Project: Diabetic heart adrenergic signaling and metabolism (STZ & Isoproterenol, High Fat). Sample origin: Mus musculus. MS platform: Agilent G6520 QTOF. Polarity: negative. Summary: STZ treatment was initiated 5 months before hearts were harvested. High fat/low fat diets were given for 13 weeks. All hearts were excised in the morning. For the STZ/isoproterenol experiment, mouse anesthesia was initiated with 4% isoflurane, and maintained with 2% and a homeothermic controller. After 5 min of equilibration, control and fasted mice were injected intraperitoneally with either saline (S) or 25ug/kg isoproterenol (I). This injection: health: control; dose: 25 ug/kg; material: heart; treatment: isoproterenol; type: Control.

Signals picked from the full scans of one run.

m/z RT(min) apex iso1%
285.211 2.03 1.2e4 23
389.236 2.03 9.9e3 -
331.251 2.03 8.7e3 26
336.314 2.04 3.5e4 27
329.236 2.04 2.1e4 27
121.034 2.04 1.4e4 11
303.220 2.04 1.3e4 25
253.206 2.04 1.0e4 20
283.250 2.06 1.8e4 17
445.171 2.06 1.2e4 29
279.221 2.08 2.0e5 19
473.203 2.08 4.3e3 -
281.237 2.09 1.7e5 19
255.222 2.09 1.0e5 18
590.531 2.09 1.9e4 -
618.561 2.09 1.4e4 51
405.141 2.09 1.2e4 30
193.063 2.09 5.6e3 -
646.590 2.09 5.0e3 46
401.305 2.09 4.1e3 -
223.018 2.11 1.2e4 20
650.552 2.11 1.1e4 -
727.526 2.11 9.7e3 58
652.509 2.11 7.9e3 -
641.550 2.11 7.7e3 -
239.049 2.11 7.6e3 -
297.035 2.11 7.2e3 30
165.034 2.11 6.9e3 -
702.526 2.11 5.4e3 -
313.071 2.11 4.0e3 -
790.514 2.14 3.6e5 48
793.542 2.14 1.1e4 39
848.474 2.14 8.6e3 54
868.535 2.14 8.2e3 56
626.507 2.16 7.7e4 -
703.484 2.16 3.8e4 49
680.531 2.16 1.5e4 -
391.242 2.16 1.2e4 20
631.471 2.16 8.3e3 -
821.601 2.16 5.2e3 -
872.562 2.16 4.4e3 56
896.568 2.16 4.1e3 43
670.566 2.18 1.9e4 48
421.128 2.18 4.8e3 26
393.249 2.18 3.9e3 25
627.460 2.19 9.7e4 -
629.465 2.19 4.6e4 -
659.487 2.19 5.5e3 -
731.510 2.21 5.8e3 50
653.470 2.23 3.1e5 -
655.477 2.23 1.5e5 -
654.483 2.23 1.3e5 -
656.498 2.23 5.8e4 41
677.522 2.24 2.3e4 -
682.562 2.31 4.8e4 -
683.557 2.31 2.4e4 -
955.944 2.33 5.0e5 20
681.498 2.33 4.4e4 -
679.498 2.33 3.6e4 49
684.575 2.33 3.6e4 45
614.508 2.33 2.4e4 47
982.961 2.33 2.1e4 23
642.536 2.33 1.5e4 42
658.545 2.33 1.4e4 41
134.887 2.33 8.2e3 -
668.553 2.33 5.4e3 -
709.919 2.33 5.3e3 18
687.494 2.33 3.9e3 -
441.117 2.34 2.9e4 31
119.030 2.34 1.7e4 -
640.523 2.34 9.0e3 -
641.532 2.34 6.0e3 -
729.501 2.34 5.1e3 -
116.922 2.34 5.0e3 -
211.070 2.36 6.6e3 21
93.029 2.36 4.5e3 -
321.064 2.36 3.9e3 -
604.285 2.37 4.7e4 -
264.149 2.37 4.4e4 18
367.229 2.37 6.6e3 -
592.342 2.37 6.0e3 68
593.349 2.37 5.2e3 43
277.048 2.37 4.9e3 -
552.292 2.39 2.6e4 30
327.220 2.39 6.5e3 19
528.287 2.39 5.9e3 41
626.325 2.41 1.1e5 34
121.034 2.41 1.9e4 -
255.221 2.41 1.5e4 19
504.291 2.41 1.3e4 34
481.218 2.41 1.2e4 33
283.252 2.41 1.1e4 -
598.297 2.41 7.7e3 -
225.175 2.41 7.5e3 -
297.231 2.41 5.9e3 18
566.311 2.41 5.3e3 35
253.207 2.41 4.6e3 -
457.218 2.41 4.3e3 27
1097.607 2.41 4.3e3 65
578.324 2.42 7.1e4 31
433.219 2.42 1.4e4 26
568.340 2.42 7.0e3 32
506.306 2.42 6.6e3 -
459.233 2.42 4.9e3 -
554.325 2.44 2.6e5 28
582.356 2.44 1.5e5 30
556.307 2.44 1.0e5 27
530.283 2.44 9.2e4 26
480.292 2.44 5.0e4 29
409.221 2.44 4.9e4 20
508.322 2.44 2.8e4 27
435.235 2.44 1.8e4 27
494.307 2.44 1.1e4 31
904.539 2.44 6.6e3 53
464.267 2.44 5.6e3 35
152.988 2.44 5.4e3 -
1025.599 2.44 4.9e3 55
1077.661 2.44 4.9e3 64
1049.626 2.44 4.8e3 57
590.290 2.44 4.8e3 42
540.322 2.44 4.7e3 31
468.231 2.44 4.1e3 -
584.339 2.46 5.3e4 27
437.251 2.46 3.4e4 22
560.311 2.46 2.0e4 25
932.569 2.46 8.1e3 52
463.266 2.46 7.7e3 -
522.337 2.46 7.3e3 32
1053.629 2.46 6.5e3 51
241.171 2.46 4.3e3 23
239.154 2.47 4.6e3 17
111.013 2.52 7.0e3 -
498.912 2.64 8.5e3 11
793.528 2.64 4.2e3 -
489.259 2.76 7.2e3 37
302.053 2.77 1.2e4 -
848.472 2.77 4.1e3 60
279.027 2.79 2.6e4 13
304.050 2.82 4.8e3 -
134.040 2.86 2.4e4 -
243.051 2.86 1.7e4 13
327.219 2.89 1.0e4 28
524.260 2.91 2.7e5 29
582.216 2.91 1.5e4 32
473.265 2.91 9.1e3 31
1049.529 2.91 4.5e3 57
326.097 2.92 7.4e3 -
421.211 2.94 5.5e5 22
193.061 2.94 5.1e3 13
500.260 2.96 3.7e4 30
121.023 2.97 6.3e3 16
207.059 2.99 5.6e3 -
368.962 3.01 3.4e4 8
266.078 3.01 5.7e3 -
412.950 3.01 5.3e3 11
476.260 3.02 2.5e4 30
462.282 3.02 1.3e4 30
478.276 3.04 3.5e4 30
436.267 3.05 2.1e4 27
293.166 3.07 1.4e4 18
452.261 3.09 4.5e4 25
480.291 3.10 6.5e4 26
865.474 3.10 2.0e4 50
464.296 3.10 9.4e3 -
309.163 3.10 4.7e3 17
279.150 3.12 4.6e3 -
538.246 3.12 4.2e3 -
465.288 3.14 3.5e4 37
287.149 3.15 4.6e3 -
867.486 3.17 6.1e3 59
265.136 3.19 3.1e4 -
339.186 3.19 2.4e4 24
841.474 3.19 6.3e3 56
239.056 3.25 5.6e3 12
325.171 3.27 8.1e4 22
207.128 3.27 1.2e4 14
817.475 3.30 4.1e4 49
767.463 3.30 4.3e3 50
311.156 3.34 9.1e4 20
602.424 3.34 6.5e3 40
390.253 3.40 1.1e4 -
793.490 3.42 1.1e4 53
297.140 3.44 3.2e4 21
838.503 3.44 5.1e3 -
407.279 3.47 1.0e4 31
388.236 3.47 5.3e3 26
604.440 3.49 1.6e4 37
574.431 3.50 8.1e3 35
386.222 3.52 1.2e4 26
769.476 3.55 3.4e4 45
362.222 3.55 4.7e3 -
819.490 3.59 1.1e4 58
862.527 3.59 3.9e3 53
618.454 3.60 4.2e3 40
209.075 3.62 1.2e4 10
157.028 3.62 6.4e3 -
355.250 3.65 3.1e4 27
357.265 3.65 2.0e4 26
359.279 3.68 4.6e3 25
327.220 3.73 1.9e6 25
363.195 3.73 1.5e4 24
331.250 3.75 2.2e5 22
890.534 3.75 1.8e4 47
507.278 3.75 1.2e4 32
365.202 3.75 8.2e3 33
509.292 3.75 5.0e3 32
1156.757 3.75 4.3e3 70
815.512 3.75 4.0e3 -
329.235 3.77 9.1e5 25
888.546 3.77 3.9e4 -
333.263 3.77 1.8e4 19
867.506 3.78 8.2e3 -
814.508 3.80 7.5e3 -
130.080 3.82 8.0e4 7
864.504 3.82 3.9e4 54
889.549 3.82 2.2e4 -
335.281 3.82 7.1e3 28
317.233 3.83 4.3e3 -
315.219 3.85 1.2e4 24
303.221 3.87 8.8e5 23
307.251 3.87 1.0e5 21
305.235 3.88 2.8e5 20
483.278 3.88 5.3e3 36
309.267 3.90 3.6e5 22
323.281 3.92 5.4e3 29
310.137 3.92 4.1e3 -
301.205 3.93 2.6e5 21
295.251 3.93 1.9e4 23
293.235 3.93 5.5e3 27
281.236 4.00 2.7e6 21
337.297 4.00 3.8e4 24
283.251 4.03 5.0e5 18
461.293 4.03 7.3e3 33
459.279 4.05 1.7e4 28
1108.759 4.05 1.5e4 78
375.208 4.05 4.8e3 29
361.221 4.05 3.9e3 36
279.221 4.07 6.2e6 20
268.224 4.07 6.3e3 -
771.491 4.08 1.9e4 50
311.279 4.08 1.7e4 -
793.520 4.08 6.1e3 -
269.236 4.10 3.6e4 20
179.047 4.10 2.2e4 8
1084.759 4.10 5.0e3 72
945.603 4.10 4.8e3 62
267.221 4.12 3.0e4 -
277.206 4.13 6.1e5 19
312.285 4.13 3.9e3 -
255.222 4.17 1.8e6 19
275.189 4.17 1.8e4 23
265.205 4.17 5.7e3 26
1176.199 4.18 6.2e3 39
253.206 4.22 4.2e5 17
172.982 4.23 1.0e4 -
113.018 4.23 9.6e3 -
181.062 4.23 7.9e3 -
89.020 4.25 7.2e3 -
251.190 4.27 8.3e4 19
215.022 4.27 6.5e4 8
241.206 4.27 3.7e4 18
321.030 4.27 1.2e4 19
295.216 4.28 1.4e4 27
239.190 4.28 5.9e3 19
271.103 4.28 5.3e3 18
249.175 4.31 1.6e4 18
296.122 4.33 1.8e4 -
343.214 4.33 4.2e3 -
793.489 4.35 6.9e3 45
59.010 4.36 5.5e3 -
227.191 4.38 1.1e5 16
555.253 4.38 5.4e3 31
365.328 4.40 1.2e4 -
366.094 4.41 5.9e3 -
116.065 4.45 5.3e5 6
225.175 4.45 3.2e4 17
109.023 4.45 5.9e3 11
166.021 4.45 4.2e3 -
188.977 4.46 2.4e4 -
237.175 4.46 9.4e3 21
269.202 4.46 6.1e3 -
293.199 4.46 5.3e3 -
367.091 4.48 2.4e4 16
509.269 4.50 5.8e3 -
405.140 4.51 1.1e4 37
213.176 4.51 5.7e3 -
310.113 4.53 2.0e4 -
507.255 4.53 9.0e3 33
267.186 4.55 9.2e3 -
339.313 4.55 7.0e3 31
223.160 4.56 2.2e4 -
190.009 4.56 3.9e3 -
130.056 4.60 5.2e4 -
816.508 4.65 6.2e3 -
243.185 4.70 4.3e3 16
199.161 4.75 1.8e4 15
241.171 4.75 1.4e4 -
911.596 4.75 4.3e3 57
152.036 4.76 6.5e3 -
153.012 4.81 4.6e3 -
135.024 4.83 2.2e4 8
164.063 4.85 2.8e4 -
188.012 4.85 1.1e4 -
239.154 4.88 2.0e4 18
197.145 4.88 5.8e3 -
203.073 4.91 1.0e4 -
125.011 4.99 1.4e4 9
745.478 5.01 6.3e4 43
88.035 5.03 5.7e4 -
293.165 5.04 1.7e4 19
771.493 5.08 7.3e3 -
228.071 5.09 5.5e3 -
148.036 5.14 8.7e3 -
215.155 5.18 6.7e3 -
978.948 5.18 5.4e3 -
283.102 5.24 3.8e4 -
213.140 5.26 1.3e4 15
299.075 5.29 5.7e3 -
112.045 5.31 1.1e4 -
171.130 5.33 8.9e3 13
284.104 5.36 4.6e3 -
937.602 5.41 9.8e3 -
935.596 5.46 4.8e4 57
211.992 5.51 4.0e3 13
303.038 5.56 5.7e3 -
420.109 5.58 4.6e3 -
267.062 5.59 1.0e5 -
114.050 5.64 8.7e3 -
268.065 5.66 1.3e4 -
291.155 5.67 2.0e4 16
135.024 5.71 1.5e4 -
157.115 5.72 3.4e4 10
841.512 5.74 2.7e4 -
428.163 5.87 5.9e3 -
864.549 5.89 1.1e5 52
867.536 5.89 2.3e4 -
179.047 5.89 1.7e4 -
804.525 5.89 4.8e3 54
836.517 5.94 7.3e3 54
840.509 5.96 5.3e4 -
842.515 5.96 2.5e4 44
821.508 5.96 5.2e3 -
866.537 5.97 5.2e4 -
221.073 5.97 5.6e3 -
890.562 6.02 7.8e3 59
187.124 6.02 6.0e3 13
868.539 6.07 8.8e3 -
760.471 6.07 4.3e3 -
220.109 6.09 8.5e3 -
146.074 6.14 2.9e4 -
196.065 6.16 7.7e3 -
59.010 6.19 6.0e3 -
893.564 6.21 4.3e3 63
881.491 6.29 5.4e3 -
143.100 6.29 4.2e3 -
786.482 6.44 3.5e4 52
848.554 6.49 9.5e3 59
377.071 6.50 6.1e3 -
824.511 6.52 6.0e3 -
748.496 6.60 4.7e4 27
747.493 6.67 1.0e5 -
869.549 6.74 4.3e3 -
850.551 6.85 7.0e3 50
826.520 6.92 5.0e3 -
852.546 7.02 4.1e3 -
817.541 7.07 1.2e4 -
180.057 7.08 1.8e4 -
242.069 7.08 4.8e3 -
792.509 7.10 1.8e4 -
819.528 7.10 9.8e3 -
816.537 7.15 2.5e4 -
793.512 7.18 8.6e3 -
794.506 7.18 7.8e3 41
820.528 7.22 4.6e3 39
209.997 7.23 6.0e3 -
857.491 7.28 8.8e3 -
818.527 7.30 2.0e4 -
773.507 7.30 1.2e4 -
883.504 7.32 1.1e4 57
619.267 7.40 1.8e4 35
858.496 7.40 4.7e3 -
159.094 7.42 4.8e3 -
599.296 7.43 5.4e3 33
844.533 7.50 6.2e3 -
182.004 7.53 4.1e4 7
149.979 7.55 6.7e3 7
770.488 7.63 6.7e3 -
595.268 7.66 4.2e3 34
766.513 7.78 2.5e4 -
774.517 7.81 2.9e4 -
776.525 7.81 4.7e3 -
767.517 7.83 1.2e4 35
775.521 7.91 1.4e4 -
149.053 7.93 5.3e3 12
175.034 7.95 1.1e4 -
859.506 7.96 1.1e4 51
833.491 7.98 9.5e3 49
572.461 8.03 5.6e3 39
131.064 8.06 8.5e3 7
742.514 8.13 4.6e3 -
